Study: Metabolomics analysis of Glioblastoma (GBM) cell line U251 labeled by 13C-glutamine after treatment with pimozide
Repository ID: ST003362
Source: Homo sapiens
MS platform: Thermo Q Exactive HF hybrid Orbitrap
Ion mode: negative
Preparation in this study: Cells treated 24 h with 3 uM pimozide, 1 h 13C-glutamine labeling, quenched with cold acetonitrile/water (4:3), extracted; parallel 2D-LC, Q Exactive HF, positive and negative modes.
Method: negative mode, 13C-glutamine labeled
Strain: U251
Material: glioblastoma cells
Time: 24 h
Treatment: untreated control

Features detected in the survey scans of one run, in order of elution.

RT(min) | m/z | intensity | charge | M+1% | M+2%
15.40 | 171.103 | 1.5e5 | - | - | -
15.41 | 249.032 | 5.4e5 | - | - | -
15.43 | 255.087 | 2.7e5 | 1 | 14 | -
15.44 | 209.079 | 1.9e5 | 1 | 11 | -
15.52 | 229.108 | 1.6e5 | 1 | 14 | -
15.53 | 160.842 | 3.8e5 | - | - | -
15.57 | 171.103 | 3.1e5 | 1 | 11 | -
15.58 | 93.034 | 1.8e5 | - | - | -
15.58 | 192.989 | 1.5e5 | - | - | -
15.58 | 237.077 | 2.7e5 | 1 | 14 | -
15.59 | 162.839 | 3.6e5 | - | - | -
15.59 | 256.155 | 2.1e5 | 1 | 13 | -
15.62 | 145.087 | 4.2e5 | 1 | 8 | -
15.63 | 227.092 | 4.4e5 | 1 | 13 | -
15.65 | 221.082 | 1.5e5 | 1 | 13 | -
15.68 | 173.082 | 2.5e5 | 1 | 10 | -
15.70 | 185.082 | 2.7e5 | 1 | 10 | -
15.72 | 138.020 | 1.6e6 | 1 | 7 | -
15.73 | 231.123 | 1.7e5 | 1 | 12 | -
15.77 | 166.014 | 6.7e5 | 1 | 10 | -
15.77 | 213.055 | 3.3e5 | - | - | -
15.77 | 288.127 | 2.0e5 | 1 | 27 | -
15.77 | 150.079 | 1.5e5 | - | - | -
15.78 | 237.077 | 3.0e5 | 1 | 13 | -
15.90 | 291.007 | 4.4e5 | - | - | -
15.91 | 273.016 | 1.6e5 | - | - | -
15.93 | 276.991 | 3.9e5 | - | - | -
15.94 | 206.988 | 1.6e5 | - | - | -
16.01 | 243.123 | 1.8e5 | 1 | 15 | -
16.09 | 329.190 | 1.9e5 | 1 | 18 | -
16.16 | 211.000 | 2.2e5 | - | - | -
16.25 | 159.102 | 2.5e5 | - | - | -
16.35 | 257.139 | 1.8e5 | - | - | -
16.44 | 239.092 | 2.3e5 | 1 | 14 | -
16.53 | 308.997 | 5.5e5 | - | - | -
16.54 | 245.002 | 1.8e5 | - | - | -
16.60 | 239.092 | 2.4e5 | 1 | 13 | -
16.62 | 228.160 | 1.2e6 | 1 | 13 | -
16.67 | 257.139 | 1.9e5 | 1 | 16 | -
16.76 | 323.013 | 3.2e5 | - | - | -
16.77 | 168.103 | 3.0e5 | 1 | 10 | -
16.78 | 228.990 | 8.8e5 | - | - | -
16.78 | 183.005 | 3.7e5 | 1 | 7 | -
16.78 | 190.994 | 1.9e5 | - | - | -
16.79 | 230.987 | 1.5e5 | - | - | -
16.79 | 231.006 | 4.1e5 | 1 | 8 | -
16.81 | 170.987 | 2.1e5 | 1 | 7 | -
16.83 | 159.103 | 2.0e5 | 1 | 9 | -
16.83 | 294.982 | 2.1e5 | - | - | -
16.84 | 152.997 | 1.6e5 | - | - | -
16.86 | 351.008 | 1.6e5 | - | - | -
16.88 | 293.006 | 2.3e5 | - | - | -
16.88 | 247.001 | 1.1e6 | - | - | -
16.88 | 211.097 | 7.6e5 | 1 | 12 | -
16.88 | 176.998 | 3.7e5 | - | - | -
16.88 | 239.092 | 2.1e5 | 1 | 13 | -
16.88 | 208.984 | 2.2e5 | - | - | -
16.90 | 262.993 | 2.1e5 | - | - | -
16.99 | 215.129 | 6.9e5 | 1 | 12 | -
17.07 | 341.004 | 4.4e5 | - | - | -
17.10 | 209.085 | 1.8e5 | 1 | 9 | -
17.12 | 205.009 | 1.7e5 | - | - | -
17.13 | 232.985 | 1.7e5 | - | - | -
17.13 | 152.035 | 2.6e5 | 1 | 9 | -
17.13 | 223.097 | 2.4e5 | 1 | 13 | -
17.13 | 355.020 | 3.0e5 | - | - | -
17.14 | 310.163 | 2.3e5 | 1 | 17 | -
17.15 | 241.010 | 2.1e5 | - | - | -
17.15 | 289.009 | 1.6e5 | - | - | -
17.17 | 173.118 | 2.6e5 | - | - | -
17.18 | 326.988 | 2.9e5 | - | - | -
17.21 | 223.000 | 3.4e5 | 1 | 8 | -
17.21 | 357.061 | 4.0e5 | 1 | 20 | -
17.24 | 373.011 | 3.5e5 | - | - | -
17.26 | 259.000 | 2.6e5 | - | - | -
17.27 | 279.007 | 9.5e5 | 1 | 7 | -
17.28 | 358.994 | 3.0e5 | - | - | -
17.30 | 248.996 | 2.7e5 | 1 | 8 | -
17.30 | 274.995 | 1.6e5 | 1 | 7 | -
17.32 | 246.981 | 1.1e6 | - | - | -
17.37 | 244.137 | 4.6e5 | - | - | -
17.40 | 321.017 | 1.6e5 | - | - | -
17.48 | 218.988 | 3.0e5 | 1 | 7 | 72
17.49 | 238.995 | 4.9e5 | - | - | -
17.49 | 240.990 | 4.6e5 | - | - | -
17.49 | 260.996 | 2.9e5 | - | - | -
17.51 | 229.144 | 3.1e5 | - | - | -
17.51 | 310.996 | 4.1e5 | 1 | 7 | -
17.51 | 307.000 | 2.3e5 | 1 | 10 | -
17.52 | 391.000 | 3.2e5 | 1 | 11 | -
17.52 | 130.992 | 2.3e5 | - | - | -
17.52 | 194.988 | 2.7e5 | - | - | -
17.52 | 255.006 | 1.7e5 | 1 | 9 | -
17.54 | 330.174 | 1.5e5 | 1 | 22 | -
17.55 | 268.985 | 2.4e5 | - | - | -
17.58 | 296.998 | 1.5e6 | 1 | 7 | -
17.58 | 202.994 | 1.8e5 | - | - | -
17.59 | 273.016 | 1.5e5 | 1 | 10 | -
17.60 | 269.139 | 1.9e5 | 1 | 17 | -
17.64 | 311.013 | 1.7e5 | 1 | 12 | -
17.66 | 235.097 | 2.1e5 | - | - | -
17.68 | 144.992 | 1.7e5 | - | - | -
17.68 | 324.992 | 2.0e5 | - | - | -
17.69 | 278.987 | 4.9e5 | 1 | 7 | -
17.69 | 94.995 | 2.4e5 | - | - | -
17.69 | 281.003 | 2.3e5 | 1 | 8 | -
17.70 | 269.139 | 2.1e5 | - | - | -
17.71 | 305.081 | 4.5e5 | 1 | 22 | -
17.72 | 220.984 | 1.9e5 | - | - | -
17.72 | 303.007 | 1.9e5 | 1 | 10 | -
17.73 | 245.002 | 1.9e5 | 1 | 8 | -
17.74 | 405.017 | 2.3e5 | 1 | 13 | -
17.75 | 289.069 | 2.8e5 | 1 | 15 | -
17.75 | 280.985 | 1.7e5 | - | - | -
17.76 | 227.129 | 1.6e5 | 1 | 13 | -
17.79 | 259.001 | 2.9e5 | 1 | 8 | -
17.79 | 287.012 | 2.5e5 | - | - | -
17.82 | 240.990 | 1.0e6 | 1 | 7 | -
17.82 | 326.988 | 2.0e5 | - | - | -
17.82 | 205.942 | 1.9e5 | - | - | -
17.84 | 291.007 | 2.8e5 | 1 | 10 | -
17.84 | 343.020 | 1.6e5 | - | - | -
17.86 | 207.103 | 2.9e5 | 1 | 15 | -
17.88 | 329.004 | 3.2e5 | - | - | -
17.88 | 423.007 | 2.3e5 | 1 | 13 | -
17.88 | 339.008 | 2.8e5 | 1 | 11 | -
17.88 | 283.001 | 2.3e5 | 1 | 9 | -
17.89 | 134.865 | 4.9e5 | - | - | -
17.89 | 132.868 | 4.7e5 | - | - | -
17.91 | 256.985 | 1.6e6 | 1 | 6 | -
17.92 | 282.982 | 6.0e5 | 1 | 6 | 7
17.92 | 328.987 | 3.0e5 | 1 | 8 | -
17.92 | 234.983 | 2.1e5 | - | - | -
17.96 | 243.160 | 3.2e5 | 1 | 16 | -
17.98 | 258.981 | 6.1e5 | 1 | 7 | -
17.98 | 272.997 | 2.1e5 | - | - | -
17.99 | 305.003 | 4.6e5 | 1 | 9 | -
18.00 | 136.863 | 1.8e5 | - | - | -
18.00 | 294.982 | 1.6e5 | - | - | -
18.01 | 361.011 | 3.2e5 | 1 | 11 | -
18.02 | 326.988 | 1.7e5 | 1 | 8 | -
18.05 | 356.997 | 4.0e5 | 1 | 11 | -
18.05 | 320.998 | 3.9e5 | - | - | -
18.05 | 318.982 | 2.6e5 | 1 | 9 | -
18.06 | 296.978 | 2.5e5 | - | - | -
18.09 | 346.994 | 3.3e5 | 1 | 9 | -
18.09 | 300.991 | 2.3e5 | - | - | -
18.11 | 314.988 | 1.5e6 | 1 | 6 | -
18.12 | 353.004 | 1.7e5 | - | - | -
18.13 | 209.155 | 6.0e5 | 1 | 14 | -
18.13 | 321.132 | 3.0e5 | - | - | -
18.13 | 177.092 | 1.1e6 | 1 | 12 | -
18.13 | 284.997 | 1.7e5 | - | - | -
18.13 | 455.013 | 1.5e5 | - | - | -
18.16 | 274.976 | 1.0e6 | 1 | 6 | -
18.16 | 191.108 | 1.0e6 | - | - | -
18.24 | 378.999 | 3.9e5 | 1 | 10 | -
18.28 | 338.988 | 3.4e5 | 1 | 9 | -
18.29 | 374.986 | 2.3e5 | 1 | 9 | -
18.36 | 146.966 | 3.8e5 | - | - | -
18.36 | 241.144 | 1.7e5 | - | - | -
18.37 | 322.993 | 3.6e5 | - | - | -
18.37 | 325.009 | 2.8e5 | - | - | -
18.39 | 293.175 | 3.5e5 | 1 | 18 | -
18.42 | 298.994 | 1.9e5 | - | - | -
18.45 | 337.009 | 1.8e5 | - | - | -
18.45 | 264.990 | 2.6e5 | - | - | -
18.46 | 323.150 | 3.2e5 | - | - | -
18.48 | 370.993 | 1.5e5 | - | - | -
18.56 | 343.000 | 2.9e5 | 1 | 9 | -
18.70 | 355.000 | 2.4e5 | 1 | 11 | -
18.72 | 420.249 | 2.0e5 | 1 | 26 | -
18.78 | 239.129 | 1.4e6 | 1 | 14 | 1
18.78 | 195.139 | 2.1e5 | 1 | 13 | -
18.78 | 224.093 | 1.9e5 | - | - | -
18.88 | 293.176 | 2.2e5 | 1 | 17 | -
18.88 | 196.087 | 1.8e5 | 1 | 10 | -
18.90 | 360.989 | 1.6e5 | 1 | 10 | -
18.92 | 372.989 | 1.9e5 | 1 | 11 | -
18.93 | 210.077 | 3.0e5 | - | - | -
19.12 | 253.083 | 3.3e5 | 1 | 12 | -
19.33 | 275.165 | 3.7e5 | 1 | 19 | -
19.70 | 239.067 | 1.9e5 | 1 | 12 | -
19.89 | 233.154 | 1.1e6 | 1 | 16 | -
20.07 | 118.924 | 1.1e6 | - | - | -
20.16 | 520.909 | 2.1e5 | - | - | -
20.21 | 384.935 | 5.0e5 | - | - | -
20.25 | 452.922 | 3.4e5 | 1 | 9 | 3
20.40 | 249.149 | 1.9e5 | - | - | -
20.72 | 387.156 | 4.6e5 | 1 | 23 | -
20.91 | 86.008 | 1.9e5 | - | - | -
21.08 | 387.156 | 3.1e5 | 1 | 23 | 4
21.38 | 182.989 | 1.0e6 | - | - | -
21.38 | 228.994 | 4.9e5 | - | - | -
21.67 | 398.233 | 3.5e5 | 1 | 30 | 3
21.73 | 86.008 | 1.9e5 | - | - | -
21.76 | 98.939 | 1.5e6 | - | - | -
21.76 | 142.929 | 7.0e5 | - | - | -
21.81 | 117.919 | 3.0e5 | - | - | -
21.84 | 396.218 | 1.5e5 | 1 | 25 | -
21.85 | 145.923 | 1.5e6 | - | - | -
21.85 | 113.926 | 5.3e5 | - | - | -
21.86 | 312.836 | 8.5e5 | 1 | 26 | -
21.86 | 200.859 | 3.0e5 | - | - | -
21.88 | 212.911 | 2.8e5 | - | - | -
21.88 | 377.272 | 3.1e5 | - | - | -
21.97 | 355.157 | 6.9e5 | 1 | 27 | 6
21.99 | 162.982 | 1.5e5 | - | - | -
22.11 | 158.939 | 6.9e5 | - | - | -
22.11 | 135.895 | 5.6e5 | - | - | -
22.11 | 137.892 | 1.8e5 | - | - | -
22.11 | 92.928 | 1.4e6 | - | - | -
22.11 | 296.890 | 1.3e6 | - | - | -
22.11 | 135.971 | 1.2e6 | - | - | -
22.11 | 141.924 | 1.2e6 | - | - | -
22.11 | 94.925 | 1.0e6 | - | - | -
22.11 | 364.877 | 8.4e5 | - | - | -
22.11 | 298.887 | 8.3e5 | - | - | -
22.11 | 119.947 | 5.8e5 | - | - | -
22.11 | 228.902 | 5.7e5 | - | - | -
22.11 | 366.874 | 5.4e5 | - | - | -
22.11 | 230.899 | 3.7e5 | - | - | -
22.11 | 227.793 | 3.4e5 | - | - | -
22.11 | 68.996 | 3.2e5 | - | - | -
22.11 | 100.961 | 3.0e5 | - | - | -
22.11 | 288.858 | 2.8e5 | - | - | -
22.11 | 286.861 | 2.6e5 | - | - | -
22.11 | 121.944 | 2.3e5 | - | - | -
22.11 | 197.963 | 2.3e5 | - | - | -
22.11 | 323.909 | 2.1e5 | - | - | -
22.11 | 289.890 | 1.7e5 | - | - | -
22.11 | 96.922 | 1.6e5 | - | - | -
22.12 | 221.800 | 1.6e6 | - | - | -
22.12 | 123.902 | 1.5e6 | - | - | -
22.12 | 225.796 | 1.3e6 | - | - | -
22.12 | 578.869 | 1.1e6 | - | - | -
22.12 | 125.900 | 9.9e5 | 1 | 11 | 21
22.12 | 170.944 | 9.8e5 | - | - | -
22.12 | 164.929 | 8.0e5 | - | - | -
22.12 | 224.803 | 7.9e5 | - | - | -
22.12 | 444.890 | 7.7e5 | - | - | -
22.12 | 331.841 | 7.6e5 | - | - | -
22.12 | 134.047 | 7.4e5 | - | - | -
22.12 | 432.864 | 6.2e5 | - | - | -
22.12 | 226.801 | 5.7e5 | - | - | -
22.12 | 646.857 | 5.5e5 | - | - | -
22.12 | 166.926 | 5.4e5 | - | - | -
22.12 | 329.844 | 5.1e5 | - | - | -
22.12 | 500.851 | 5.0e5 | - | - | -
22.12 | 112.006 | 4.9e5 | - | - | -
22.12 | 159.869 | 4.8e5 | - | - | -
22.12 | 333.938 | 4.5e5 | - | - | -
22.12 | 232.764 | 4.5e5 | - | - | -
22.12 | 434.862 | 4.5e5 | - | - | -
22.12 | 139.002 | 4.1e5 | - | - | -
22.12 | 333.840 | 4.1e5 | - | - | -
22.12 | 320.934 | 3.8e5 | - | - | -
22.12 | 218.988 | 3.8e5 | - | - | -
22.12 | 502.849 | 3.7e5 | - | - | -
22.12 | 568.840 | 3.7e5 | - | - | -
22.12 | 388.922 | 3.4e5 | - | - | -
22.12 | 250.994 | 3.4e5 | - | - | -
22.12 | 456.909 | 3.3e5 | - | - | -
22.12 | 172.941 | 3.3e5 | - | - | -
22.12 | 580.866 | 3.2e5 | - | - | -
22.12 | 524.895 | 3.0e5 | - | - | -
22.12 | 265.950 | 2.9e5 | - | - | -
22.12 | 234.761 | 2.9e5 | - | - | -
22.12 | 200.998 | 2.7e5 | - | - | -
22.12 | 401.925 | 2.6e5 | - | - | -
22.12 | 714.845 | 2.6e5 | - | - | -
22.12 | 230.766 | 2.6e5 | - | - | -
22.12 | 570.836 | 2.5e5 | - | - | -
22.12 | 648.854 | 2.4e5 | - | - | -
22.12 | 592.883 | 2.3e5 | - | - | -
22.12 | 268.985 | 2.0e5 | - | - | -
22.12 | 503.882 | 2.0e5 | - | - | -
22.12 | 252.947 | 1.9e5 | - | - | -
22.12 | 278.973 | 1.8e5 | - | - | -
22.12 | 469.911 | 1.8e5 | - | - | -
22.12 | 108.936 | 1.6e5 | - | - | -
22.12 | 357.877 | 1.5e5 | - | - | -
22.12 | 234.984 | 1.5e5 | - | - | -
22.12 | 299.919 | 1.6e6 | 1 | 13 | -
22.12 | 330.963 | 1.6e6 | 1 | 7 | -
22.12 | 398.950 | 1.3e6 | 1 | 8 | -
22.12 | 262.976 | 1.2e6 | - | - | -
22.12 | 466.938 | 1.2e6 | 1 | 5 | -
22.12 | 98.907 | 1.1e6 | - | - | -
22.12 | 138.860 | 1.0e6 | - | - | -
22.12 | 534.924 | 7.8e5 | - | - | -
22.12 | 367.906 | 7.6e5 | 1 | 15 | -
22.12 | 656.885 | 7.4e5 | - | - | -
22.12 | 100.905 | 6.7e5 | - | - | -
22.12 | 339.911 | 5.7e5 | 1 | 20 | -
22.12 | 194.989 | 5.3e5 | - | - | -
22.12 | 435.894 | 5.2e5 | 1 | 13 | -
22.12 | 602.912 | 4.9e5 | - | - | -
22.12 | 475.886 | 4.0e5 | - | - | -
22.12 | 724.873 | 2.9e5 | - | - | -
22.12 | 332.922 | 2.7e5 | - | - | -
22.12 | 109.986 | 2.4e5 | - | - | -
22.12 | 400.908 | 2.2e5 | - | - | -
22.12 | 543.873 | 2.2e5 | - | - | -
22.12 | 184.916 | 2.1e5 | - | - | -
22.12 | 113.981 | 2.1e5 | - | - | -
22.12 | 264.934 | 2.0e5 | - | - | -
22.12 | 468.897 | 1.8e5 | - | - | -
22.12 | 144.895 | 1.8e5 | - | - | -
22.12 | 524.833 | 1.7e5 | - | - | -
22.12 | 670.900 | 1.7e5 | - | - | -
22.12 | 229.937 | 1.7e5 | - | - | -
22.12 | 133.924 | 1.5e5 | - | - | -
22.12 | 378.829 | 1.5e5 | - | - | -
22.12 | 532.865 | 8.8e5 | - | - | -
22.12 | 600.853 | 3.7e5 | - | - | -
22.12 | 546.881 | 3.0e5 | - | - | -
22.12 | 128.960 | 2.3e5 | - | - | -
22.12 | 245.947 | 2.1e5 | - | - | -
22.12 | 522.838 | 2.0e5 | - | - | -
22.12 | 480.890 | 1.9e5 | - | - | -
22.12 | 602.850 | 1.8e5 | - | - | -
22.12 | 468.867 | 1.6e5 | - | - | -
22.12 | 464.878 | 1.5e6 | 1 | 13 | 39
22.12 | 410.907 | 1.1e6 | 1 | 10 | 36
22.12 | 386.862 | 1.0e6 | 1 | 10 | 70
22.12 | 318.874 | 8.5e5 | - | - | -
22.12 | 342.919 | 7.6e5 | - | - | -
22.12 | 320.871 | 5.6e5 | - | - | -
22.12 | 187.942 | 5.2e5 | 1 | 9 | -
22.12 | 478.892 | 5.1e5 | - | - | -
22.12 | 454.849 | 3.5e5 | - | - | -
22.12 | 534.861 | 3.4e5 | - | - | -
22.12 | 325.905 | 3.3e5 | - | - | -
22.12 | 400.881 | 3.2e5 | - | - | -
22.12 | 344.914 | 3.0e5 | - | - | -
22.12 | 276.927 | 2.7e5 | - | - | -
22.12 | 332.896 | 2.7e5 | - | - | -
22.12 | 456.846 | 2.7e5 | - | - | -
22.12 | 393.894 | 2.6e5 | - | - | -
22.12 | 394.891 | 2.2e5 | - | - | -
22.13 | 129.936 | 1.0e6 | - | - | -
22.13 | 148.939 | 8.5e5 | - | - | -
22.13 | 206.944 | 8.1e5 | - | - | -
22.13 | 274.931 | 5.9e5 | - | - | -
22.13 | 257.918 | 4.0e5 | - | - | -
22.13 | 476.834 | 3.9e5 | - | - | -
22.13 | 104.929 | 3.6e5 | - | - | -
22.13 | 478.830 | 3.4e5 | - | - | -
22.13 | 362.875 | 3.2e5 | 1 | 28 | -
22.13 | 150.934 | 3.0e5 | - | - | -
22.13 | 544.821 | 2.8e5 | - | - | -
22.13 | 174.926 | 2.7e5 | - | - | -
22.13 | 158.979 | 2.5e5 | - | - | -
22.13 | 196.922 | 2.5e5 | - | - | -
22.13 | 100.926 | 2.4e5 | - | - | -
22.13 | 101.941 | 2.2e5 | - | - | -
22.13 | 191.924 | 1.8e5 | - | - | -
22.13 | 326.903 | 1.6e5 | - | - | -
22.13 | 490.849 | 1.6e5 | - | - | -
22.13 | 340.859 | 1.4e6 | 1 | 10 | 80
22.13 | 189.931 | 9.9e5 | - | - | -
22.13 | 143.924 | 8.8e5 | - | - | -
22.13 | 90.933 | 5.8e5 | - | - | -
22.13 | 408.847 | 5.0e5 | - | - | -
22.13 | 160.939 | 4.6e5 | - | - | -
22.13 | 410.842 | 3.9e5 | 1 | 17 | 30
22.13 | 250.887 | 3.6e5 | - | - | -
22.13 | 208.940 | 3.5e5 | - | - | -
22.13 | 354.875 | 3.2e5 | - | - | -
22.13 | 356.870 | 2.5e5 | - | - | -
22.13 | 162.935 | 2.2e5 | - | - | -
22.13 | 422.862 | 2.0e5 | - | - | -
22.13 | 337.862 | 1.9e5 | - | - | -
22.13 | 186.932 | 1.5e5 | - | - | -
22.13 | 206.973 | 1.4e6 | 1 | 5 | -
22.13 | 174.956 | 6.7e5 | - | - | -
22.13 | 118.924 | 4.3e5 | 1 | 15 | -
22.13 | 344.850 | 2.9e5 | - | - | -
22.13 | 145.919 | 2.4e5 | - | - | -
22.13 | 145.942 | 2.4e5 | - | - | -
22.13 | 338.859 | 1.8e5 | - | - | -
22.13 | 323.872 | 1.7e5 | - | - | -
22.13 | 163.897 | 1.0e6 | - | - | -
22.13 | 119.908 | 8.8e5 | 1 | 13 | 35
22.13 | 225.897 | 8.1e5 | - | - | -
22.13 | 230.956 | 3.7e5 | - | - | -
22.13 | 165.894 | 3.6e5 | - | - | -
22.13 | 126.881 | 3.6e5 | - | - | -
22.13 | 330.830 | 3.2e5 | - | - | -
22.13 | 332.826 | 3.1e5 | - | - | -
22.13 | 252.883 | 2.6e5 | - | - | -
22.13 | 227.894 | 2.5e5 | - | - | -
22.13 | 256.955 | 2.5e5 | - | - | -
22.13 | 179.902 | 1.8e5 | - | - | -
22.13 | 128.975 | 1.6e5 | - | - | -
22.13 | 334.822 | 1.5e5 | - | - | -
22.14 | 182.900 | 5.8e5 | - | - | -
22.14 | 184.896 | 3.9e5 | - | - | -
22.14 | 170.833 | 3.5e5 | - | - | -
